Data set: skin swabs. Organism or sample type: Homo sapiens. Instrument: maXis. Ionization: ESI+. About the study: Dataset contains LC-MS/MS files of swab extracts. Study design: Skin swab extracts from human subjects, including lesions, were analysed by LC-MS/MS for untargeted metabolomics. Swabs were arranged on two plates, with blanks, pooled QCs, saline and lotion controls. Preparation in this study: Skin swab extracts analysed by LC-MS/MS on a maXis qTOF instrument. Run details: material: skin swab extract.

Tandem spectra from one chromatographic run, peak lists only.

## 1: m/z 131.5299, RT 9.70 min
90.9019 34
111.0151 42
119.9600 23
120.9588 7
121.9639 100
122.0254 34
126.9619 19
128.9585 26

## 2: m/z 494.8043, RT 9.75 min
98.9820 35
216.8022 31
228.1179 37
262.7985 34
273.7901 64
274.8027 31
279.0356 33
280.8715 47
286.0307 40
316.7976 38
318.7897 45
319.7851 44
364.7805 36
391.0994 35
465.7794 37
471.7878 54
478.8194 33
487.8079 58
489.8119 100
489.8676 29
490.8061 39
492.3167 32

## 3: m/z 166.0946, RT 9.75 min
124.0851 38
125.0787 50
151.0484 24
166.0943 100

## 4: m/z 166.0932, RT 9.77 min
85.0372 19
124.0736 4
125.0799 25
141.9695 18
166.0963 100

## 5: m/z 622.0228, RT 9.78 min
133.9700 60
191.9605 78
239.1004 62
272.0166 64
287.9082 52
287.9439 68
310.3099 52
322.0079 38
331.9542 100
337.1826 41
358.1313 38
400.8269 85
413.9798 48
453.7924 44
526.2617 34
540.9884 60
557.6677 38
574.9378 44
587.8683 34
591.7631 74
620.0399 44
620.4321 29

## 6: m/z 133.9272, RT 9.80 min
101.9051 5
115.9607 38
116.9700 61
119.9760 23
121.9062 30
122.9656 22
133.9289 100

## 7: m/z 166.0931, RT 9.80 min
116.9649 20
124.0860 9
125.0881 14
149.9174 16
166.0961 100

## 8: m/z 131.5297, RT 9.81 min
86.0945 34
100.0122 46
103.9409 43
111.0190 75
111.0329 43
112.0142 100
121.9700 51

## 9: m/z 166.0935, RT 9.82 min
80.9462 18
121.9683 5
124.0657 27
124.0896 10
149.0868 16
166.0946 100

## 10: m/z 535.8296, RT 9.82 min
229.8030 20
262.8524 19
282.2841 48
289.7896 31
310.2398 18
318.7856 64
336.8004 30
361.7927 37
363.7915 54
363.8228 22
381.7899 29
408.7810 43
409.7943 27
426.7915 31
453.7894 51
465.7676 18
471.7878 65
472.7866 28
489.8056 100
490.8191 29
512.8189 26
513.8254 18

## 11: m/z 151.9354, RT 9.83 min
107.0582 81
110.0698 96
124.0852 100
151.9394 81

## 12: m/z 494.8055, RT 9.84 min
137.1239 13
156.0765 20
217.7955 13
219.9988 13
228.1197 15
244.8837 14
277.8059 22
289.7914 15
298.7837 18
317.1592 14
336.8158 20
352.7790 13
363.7792 36
381.7901 15
408.7852 27
427.1258 17
453.7734 34
453.8103 15
487.8061 36
489.7175 20
489.8054 100
490.8148 16

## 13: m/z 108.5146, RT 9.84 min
108.0502 81
108.0821 100

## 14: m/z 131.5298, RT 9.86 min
109.0176 35
121.9636 100
129.9617 20

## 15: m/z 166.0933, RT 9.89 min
120.0833 15
124.0854 26
125.1056 17
126.0293 5
127.0838 20
149.0831 8
166.0946 100

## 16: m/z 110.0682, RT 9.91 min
97.0068 17
100.0127 23
110.0674 100

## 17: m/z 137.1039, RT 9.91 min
80.9475 25
137.1022 100

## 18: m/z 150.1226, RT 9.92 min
80.9421 18
82.9441 25
108.0764 31
133.0715 21
134.0752 26
150.1225 100

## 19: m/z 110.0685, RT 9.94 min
109.0751 37
110.0703 100
110.4340 2

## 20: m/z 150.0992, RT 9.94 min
93.0435 9
108.0718 6
109.0701 5
122.0943 6
133.0703 8
137.9872 5
150.1006 100

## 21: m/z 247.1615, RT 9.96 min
84.9349 6
124.0850 100
125.0884 12
165.1104 17
169.8874 5
176.0806 6
189.1059 4
204.9491 4
205.8515 3
206.1433 7
214.9374 6
226.1550 5
240.7991 4

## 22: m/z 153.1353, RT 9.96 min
103.9440 47
112.0028 89
120.9581 62
124.9719 37
125.9650 100
140.9598 49
149.9836 46

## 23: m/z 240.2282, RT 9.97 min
83.0824 11
90.9758 11
126.9543 14
126.9754 11
165.9891 2
182.1999 12
197.2052 12
197.9892 9
198.2143 26
199.2306 9
211.1034 8
231.9409 12
234.9288 7
240.2321 100

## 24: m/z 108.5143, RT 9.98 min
86.0058 85
87.0004 63
90.9465 36
95.0095 42
96.9996 33
98.0113 100
99.9431 57
100.9486 20

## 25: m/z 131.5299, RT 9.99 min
89.9060 24
90.9000 46
100.0085 25
103.9469 27
108.0149 38
111.0192 22
113.9621 100
115.9632 60
116.9663 22
117.9537 23
118.9052 18
118.9486 17
121.9667 10
124.9603 18
125.9600 33
126.9647 34

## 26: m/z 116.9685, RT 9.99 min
98.0529 39
98.9580 74
108.9596 59
110.9407 30
113.9630 82
116.9724 100

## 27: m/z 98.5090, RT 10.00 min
77.9963 29
82.9954 16
87.0022 100
88.0022 43
88.0192 8
90.0046 39
90.9459 9
91.9440 7
92.9463 4
96.0077 33
